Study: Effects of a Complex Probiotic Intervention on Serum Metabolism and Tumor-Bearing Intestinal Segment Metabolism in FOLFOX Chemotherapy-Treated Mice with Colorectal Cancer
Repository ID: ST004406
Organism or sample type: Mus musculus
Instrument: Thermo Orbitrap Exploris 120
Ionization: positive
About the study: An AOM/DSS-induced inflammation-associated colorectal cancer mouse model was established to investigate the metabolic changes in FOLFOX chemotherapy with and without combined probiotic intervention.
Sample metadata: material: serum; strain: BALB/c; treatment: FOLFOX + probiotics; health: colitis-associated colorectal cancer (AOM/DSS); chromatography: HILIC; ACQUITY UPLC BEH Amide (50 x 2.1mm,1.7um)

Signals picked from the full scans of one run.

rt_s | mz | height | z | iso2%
190 | 164.074 | 3.8e5 | 1 | -
190 | 97.076 | 3.1e5 | - | -
190 | 131.118 | 2.1e5 | - | -
190 | 202.119 | 1.6e5 | - | -
190 | 114.055 | 1.5e5 | - | -
190 | 147.113 | 1.2e5 | - | -
190 | 106.086 | 1.2e5 | - | -
190 | 140.118 | 1.1e5 | - | -
190 | 129.066 | 9.8e4 | - | -
190 | 130.159 | 9.6e4 | - | -
190 | 205.086 | 9.2e4 | - | -
190 | 279.093 | 8.1e4 | - | -
190 | 199.181 | 7.9e4 | - | -
190 | 169.061 | 7.3e4 | - | -
190 | 290.269 | 6.5e4 | - | -
190 | 184.072 | 6.5e4 | - | -
190 | 169.170 | 5.8e4 | - | -
190 | 138.055 | 5.1e4 | - | -
190 | 152.022 | 5.0e4 | - | -
190 | 158.973 | 4.6e4 | - | -
190 | 213.028 | 4.5e4 | - | -
191 | 90.055 | 2.8e6 | - | -
191 | 204.134 | 1.4e6 | 1 | -
191 | 171.017 | 1.2e6 | - | -
191 | 155.043 | 8.6e5 | - | -
191 | 74.096 | 8.5e5 | 1 | -
191 | 83.060 | 7.3e5 | - | -
191 | 101.071 | 4.6e5 | - | -
191 | 127.098 | 4.3e5 | 1 | 26
191 | 375.099 | 3.6e5 | 1 | -
191 | 274.274 | 3.4e5 | 1 | -
191 | 76.075 | 2.8e5 | - | -
191 | 246.134 | 2.4e5 | 1 | 106
191 | 112.087 | 2.3e5 | - | -
191 | 144.066 | 2.0e5 | - | -
191 | 99.092 | 1.9e5 | - | -
191 | 128.071 | 1.8e5 | - | -
191 | 446.136 | 1.5e5 | - | -
191 | 402.098 | 1.4e5 | - | -
191 | 108.056 | 1.4e5 | - | -
191 | 380.256 | 1.2e5 | - | -
191 | 281.090 | 1.2e5 | - | -
191 | 125.071 | 1.2e5 | - | -
191 | 225.207 | 1.1e5 | - | -
191 | 85.076 | 1.1e5 | - | -
191 | 201.087 | 1.1e5 | - | -
191 | 89.035 | 1.1e5 | - | -
191 | 152.071 | 1.0e5 | - | -
191 | 203.150 | 1.0e5 | - | -
191 | 87.055 | 1.0e5 | - | -
191 | 179.118 | 9.7e4 | - | -
191 | 269.053 | 9.2e4 | - | -
191 | 570.458 | 8.8e4 | - | -
191 | 85.029 | 8.2e4 | - | -
191 | 72.044 | 8.2e4 | - | -
191 | 175.071 | 8.2e4 | - | -
191 | 185.032 | 7.8e4 | - | -
191 | 304.061 | 7.6e4 | - | -
191 | 173.071 | 7.4e4 | - | -
191 | 442.194 | 7.3e4 | - | -
191 | 215.139 | 7.3e4 | - | -
191 | 236.103 | 7.1e4 | - | -
191 | 136.062 | 7.0e4 | - | -
191 | 188.176 | 7.0e4 | - | -
191 | 100.112 | 6.3e4 | - | -
191 | 758.570 | 5.9e4 | 1 | -
191 | 158.154 | 5.8e4 | - | -
191 | 233.915 | 5.8e4 | - | -
191 | 172.097 | 5.5e4 | - | -
191 | 331.061 | 5.4e4 | - | -
191 | 110.060 | 5.3e4 | - | -
191 | 232.118 | 5.3e4 | - | -
191 | 113.071 | 5.2e4 | - | -
191 | 388.254 | 5.2e4 | - | -
191 | 120.081 | 5.1e4 | - | -
191 | 172.133 | 5.1e4 | - | -
191 | 213.123 | 5.0e4 | - | -
191 | 113.107 | 4.5e4 | - | -
191 | 183.113 | 4.5e4 | - | -
191 | 102.128 | 4.5e4 | - | -
192 | 130.098 | 9.6e5 | - | -
192 | 104.071 | 8.9e5 | 1 | -
192 | 256.082 | 7.8e5 | - | -
192 | 85.131 | 5.4e5 | - | -
192 | 175.119 | 5.1e5 | 1 | -
192 | 144.982 | 3.9e5 | - | -
192 | 124.039 | 2.6e5 | - | -
192 | 176.128 | 1.9e5 | - | -
192 | 294.038 | 1.9e5 | - | -
192 | 86.060 | 1.8e5 | - | -
192 | 146.980 | 1.8e5 | - | -
192 | 75.055 | 1.4e5 | - | -
192 | 142.086 | 1.4e5 | - | -
192 | 213.087 | 1.4e5 | - | -
192 | 189.160 | 1.4e5 | - | -
192 | 126.055 | 1.4e5 | - | -
192 | 147.076 | 1.4e5 | - | -
192 | 111.092 | 1.3e5 | - | -
192 | 116.082 | 1.3e5 | - | -
192 | 153.088 | 1.3e5 | - | -
192 | 157.097 | 1.1e5 | - | -
192 | 99.055 | 9.9e4 | - | -
192 | 151.062 | 9.1e4 | - | -
192 | 100.076 | 9.0e4 | - | -
192 | 145.108 | 8.6e4 | - | -
192 | 139.061 | 8.5e4 | - | -
192 | 216.134 | 8.1e4 | - | -
192 | 200.176 | 8.0e4 | - | -
192 | 148.097 | 8.0e4 | - | -
192 | 165.066 | 7.2e4 | - | -
192 | 125.107 | 6.6e4 | - | -
192 | 228.196 | 6.4e4 | - | -
192 | 217.118 | 6.3e4 | - | -
192 | 128.082 | 6.2e4 | - | -
192 | 202.180 | 6.2e4 | - | -
192 | 137.107 | 6.0e4 | - | -
192 | 154.061 | 5.9e4 | - | -
192 | 195.123 | 5.6e4 | - | -
192 | 170.129 | 5.6e4 | - | -
192 | 190.098 | 5.1e4 | - | -
192 | 163.050 | 5.0e4 | - | -
192 | 192.123 | 4.6e4 | - | -
193 | 127.050 | 4.0e5 | - | -
193 | 283.140 | 1.5e5 | - | -
193 | 161.092 | 1.0e5 | - | -
193 | 214.144 | 9.5e4 | - | -
193 | 81.045 | 8.2e4 | - | -
193 | 157.083 | 7.1e4 | - | -
193 | 156.077 | 7.1e4 | - | -
193 | 231.098 | 5.6e4 | - | -
193 | 280.162 | 5.4e4 | - | -
193 | 190.107 | 2.6e6 | 1 | 1
193 | 114.032 | 1.6e5 | - | -
193 | 124.024 | 1.0e5 | - | -
193 | 327.078 | 4.8e4 | - | -
193 | 344.228 | 4.6e4 | - | -
193 | 432.280 | 4.5e4 | - | -
194 | 83.120 | 3.6e5 | - | -
194 | 123.088 | 2.2e5 | - | -
194 | 181.037 | 1.6e5 | - | -
194 | 77.073 | 1.0e5 | - | -
194 | 122.081 | 9.2e4 | - | -
194 | 372.238 | 8.0e4 | - | -
194 | 526.431 | 6.4e4 | - | -
194 | 540.447 | 6.3e4 | - | -
194 | 614.484 | 6.1e4 | - | -
194 | 174.128 | 5.8e4 | - | -
194 | 141.005 | 5.8e4 | - | -
194 | 482.405 | 5.4e4 | - | -
194 | 134.081 | 4.8e4 | - | -
194 | 496.421 | 4.8e4 | - | -
194 | 628.500 | 4.6e4 | - | -
194 | 686.202 | 4.6e4 | - | -
194 | 658.511 | 4.5e4 | - | -
195 | 166.086 | 1.2e6 | 1 | -
195 | 167.245 | 5.7e5 | - | -
195 | 188.081 | 6.7e4 | - | -
195 | 88.022 | 5.9e4 | - | -
195 | 685.204 | 5.8e4 | - | -
195 | 584.473 | 5.6e4 | - | -
195 | 170.096 | 5.0e4 | - | -
196 | 148.043 | 2.0e6 | - | -
196 | 117.066 | 6.9e5 | - | -
196 | 196.097 | 5.3e5 | - | -
196 | 146.081 | 4.9e5 | - | -
196 | 102.055 | 7.5e4 | - | -
196 | 282.222 | 4.6e4 | - | -
196 | 126.103 | 2.0e6 | - | -
196 | 180.978 | 3.2e5 | - | -
197 | 267.089 | 1.3e6 | - | -
197 | 262.981 | 6.0e5 | - | -
198 | 861.920 | 3.0e6 | - | -
198 | 78.108 | 3.0e6 | - | -
198 | 902.924 | 2.7e6 | - | -
198 | 284.972 | 8.9e5 | - | -
198 | 344.984 | 5.5e5 | - | -
198 | 540.973 | 2.2e6 | - | -
198 | 580.972 | 1.8e6 | - | -
198 | 961.967 | 1.8e6 | - | -
198 | 498.969 | 1.3e6 | - | -
198 | 135.003 | 8.2e5 | - | -
198 | 228.022 | 7.6e5 | - | -
198 | 530.981 | 5.9e5 | - | -
198 | 1044.467 | 5.5e5 | - | -
198 | 271.973 | 5.0e5 | - | -
199 | 1154.495 | 1.6e6 | - | -
199 | 584.982 | 1.4e6 | - | -
199 | 1166.474 | 1.3e6 | - | -
199 | 582.994 | 1.2e6 | - | -
199 | 625.984 | 1.2e6 | - | -
199 | 664.998 | 1.1e6 | - | -
199 | 500.991 | 1.1e6 | - | -
199 | 748.990 | 9.7e5 | - | -
199 | 89.114 | 9.3e5 | - | -
199 | 555.000 | 8.2e5 | - | -
199 | 82.664 | 7.3e5 | - | -
199 | 448.978 | 6.0e5 | - | -
199 | 87.332 | 5.4e5 | - | -
200 | 1113.491 | 2.9e6 | 2 | -
200 | 87.220 | 2.9e6 | - | -
